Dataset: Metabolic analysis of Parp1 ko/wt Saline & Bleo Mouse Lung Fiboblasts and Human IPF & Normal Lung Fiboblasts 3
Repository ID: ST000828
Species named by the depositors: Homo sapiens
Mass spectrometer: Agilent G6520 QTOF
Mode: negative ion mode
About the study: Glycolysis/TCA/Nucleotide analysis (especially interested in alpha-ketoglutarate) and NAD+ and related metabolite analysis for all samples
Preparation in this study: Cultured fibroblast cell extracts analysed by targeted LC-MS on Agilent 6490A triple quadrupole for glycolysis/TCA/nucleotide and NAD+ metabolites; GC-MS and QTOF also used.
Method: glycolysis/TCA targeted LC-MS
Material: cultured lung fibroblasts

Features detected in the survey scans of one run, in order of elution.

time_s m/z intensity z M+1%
318 115.039 5.1e2 - -
319 345.087 8.1e2 - -
319 279.230 6.6e2 - -
319 340.992 5.8e2 - -
320 724.986 5.3e2 - -
321 249.972 5.6e2 - -
324 117.015 6.1e2 - -
325 994.026 6.6e2 - -
325 152.934 6.4e2 - -
326 725.506 5.8e2 - -
327 187.096 7.1e2 - -
327 286.102 6.3e2 - -
327 884.010 5.1e2 - -
328 209.067 7.2e2 - -
328 293.180 5.0e2 - -
328 423.087 4.9e2 - -
329 112.986 9.2e2 - -
330 151.049 8.5e2 - -
330 118.969 5.6e2 - -
330 197.807 5.4e2 - -
333 177.037 7.7e2 - -
334 1034.992 8.0e2 - -
334 724.976 5.9e2 - -
334 68.996 5.3e2 - -
335 271.085 1.0e3 - -
335 357.928 7.9e2 - -
335 185.154 7.8e2 - -
335 709.943 7.7e2 - -
335 113.020 7.6e2 - -
335 142.018 6.3e2 - -
336 297.042 6.9e2 - -
336 187.097 6.4e2 - -
336 725.515 6.2e2 - -
336 387.017 5.5e2 - -
337 724.488 7.8e2 - -
337 258.920 6.3e2 - -
337 265.147 5.8e2 - -
337 249.973 5.1e2 - -
338 242.175 6.3e2 - -
338 725.992 5.3e2 - -
339 603.957 9.5e2 - -
339 262.062 8.2e2 - -
339 999.015 7.1e2 - -
339 709.940 6.9e2 - -
339 314.078 6.0e2 - -
339 858.976 5.8e2 - -
339 723.478 5.0e2 - -
341 94.924 6.0e2 - -
342 177.042 8.5e2 - -
342 183.002 7.2e2 - -
342 209.065 7.1e2 - -
342 115.038 5.1e2 - -
343 118.965 6.6e2 - -
343 469.942 6.5e2 - -
343 347.086 5.2e2 - -
343 293.177 5.2e2 - -
345 240.061 5.7e2 - -
346 1007.988 1.0e3 - -
346 177.038 1.0e3 - -
346 303.228 5.5e2 - -
347 92.927 9.3e2 - -
347 185.155 6.8e2 - -
348 299.005 7.3e2 - -
348 340.991 6.8e2 - -
348 286.102 5.4e2 - -
350 269.246 9.5e2 - -
350 250.039 6.9e2 - -
350 210.931 5.5e2 - -
350 960.970 5.1e2 - -
350 984.981 4.9e2 - -
352 1010.028 5.4e2 - -
353 417.073 8.9e2 - -
353 195.028 5.9e2 - -
354 241.056 5.0e2 - -
354 726.509 4.9e2 - -
355 279.231 5.8e2 - -
355 724.978 5.6e2 - -
356 195.810 6.0e2 - -
357 235.178 8.9e2 - -
357 209.069 6.3e2 - -
357 286.099 5.8e2 - -
357 116.071 5.7e2 - -
358 192.957 6.1e2 - -
359 724.494 5.3e2 - -
360 866.003 5.8e2 - -
360 174.054 4.9e2 - -
361 156.989 6.5e2 - -
361 112.986 6.1e2 - -
362 151.050 8.2e2 - -
362 305.015 7.1e2 - -
363 152.933 8.5e2 - -
363 999.015 8.4e2 - -
363 828.990 7.0e2 - -
363 265.147 5.8e2 - -
363 469.941 5.8e2 - -
365 347.011 1.0e3 - -
365 271.087 8.2e2 - -
365 969.001 6.6e2 - -
365 1036.066 6.0e2 - -
365 224.028 5.0e2 - -
366 151.053 9.4e2 - -
366 183.005 8.9e2 - -
366 723.479 4.9e2 2 77
367 225.079 7.4e2 - -
367 240.059 5.1e2 - -
367 1080.005 4.9e2 - -
368 137.890 9.1e2 - -
368 237.083 5.9e2 - -
369 250.036 7.5e2 - -
369 249.971 6.1e2 - -
370 357.931 6.8e2 - -
370 199.172 6.0e2 - -
370 593.979 5.8e2 - -
370 340.993 5.5e2 - -
370 1005.015 4.9e2 - -
371 158.082 6.2e2 - -
372 345.088 9.9e2 - -
372 724.481 6.8e2 - -
372 435.080 5.7e2 - -
372 1006.983 5.3e2 - -
373 152.935 5.7e2 - -
374 271.085 8.4e2 - -
375 138.019 9.4e2 - -
375 149.008 6.2e2 - -
376 305.021 8.0e2 - -
376 999.024 7.5e2 - -
376 723.981 5.0e2 - -
377 298.999 8.5e2 - -
377 201.036 5.9e2 - -
377 237.080 5.8e2 - -
377 314.079 5.6e2 - -
379 316.062 6.7e2 - -
380 305.018 9.4e2 - -
380 1034.977 7.5e2 - -
380 297.048 6.1e2 - -
380 261.133 4.9e2 - -
381 724.982 5.2e2 - -
382 197.807 5.5e2 - -
382 240.061 5.2e2 - -
383 417.070 7.1e2 - -
383 211.064 7.0e2 - -
383 113.020 6.9e2 - -
383 199.171 6.8e2 - -
383 151.052 6.4e2 - -
384 258.923 5.0e2 - -
384 180.998 5.0e2 - -
385 299.003 9.1e2 - -
385 725.502 6.5e2 - -
385 723.486 6.2e2 - -
385 142.020 5.2e2 - -
386 177.040 9.5e2 - -
386 192.958 5.2e2 - -
387 250.039 7.6e2 - -
388 177.037 7.5e2 - -
389 265.152 7.4e2 - -
389 999.017 6.6e2 - -
390 209.066 7.0e2 - -
392 116.073 7.2e2 - -
392 828.992 6.6e2 - -
392 380.991 5.6e2 - -
392 329.093 5.3e2 - -
394 311.166 6.1e2 - -
395 185.154 7.5e2 - -
395 725.508 5.3e2 - -
396 152.932 8.0e2 - -
396 262.061 8.0e2 - -
396 481.960 5.8e2 - -
396 1043.032 5.7e2 - -
396 181.003 5.5e2 - -
396 156.990 5.2e2 - -
397 158.125 7.8e2 - -
397 435.083 5.7e2 - -
398 199.168 7.1e2 - -
398 449.101 6.3e2 - -
398 725.992 5.3e2 - -
399 183.005 1.0e3 - -
399 209.070 9.6e2 - -
400 138.018 8.9e2 - -
401 224.031 6.4e2 - -
402 197.060 7.8e2 - -
402 286.102 7.3e2 - -
403 387.011 8.9e2 - -
403 858.975 6.3e2 - -
404 960.981 1.1e3 - -
404 839.999 1.1e3 - -
404 1062.020 1.1e3 - -
404 709.942 1.0e3 - -
404 757.977 1.0e3 - -
404 1092.136 1.0e3 - -
404 242.176 9.9e2 - -
404 347.008 9.7e2 - -
404 962.993 9.7e2 - -
404 1090.037 9.4e2 - -
404 952.022 9.1e2 - -
404 924.050 9.1e2 - -
404 269.249 8.6e2 - -
404 1034.993 8.2e2 - -
404 1036.065 7.7e2 - -
404 429.010 7.4e2 - -
404 882.019 7.3e2 - -
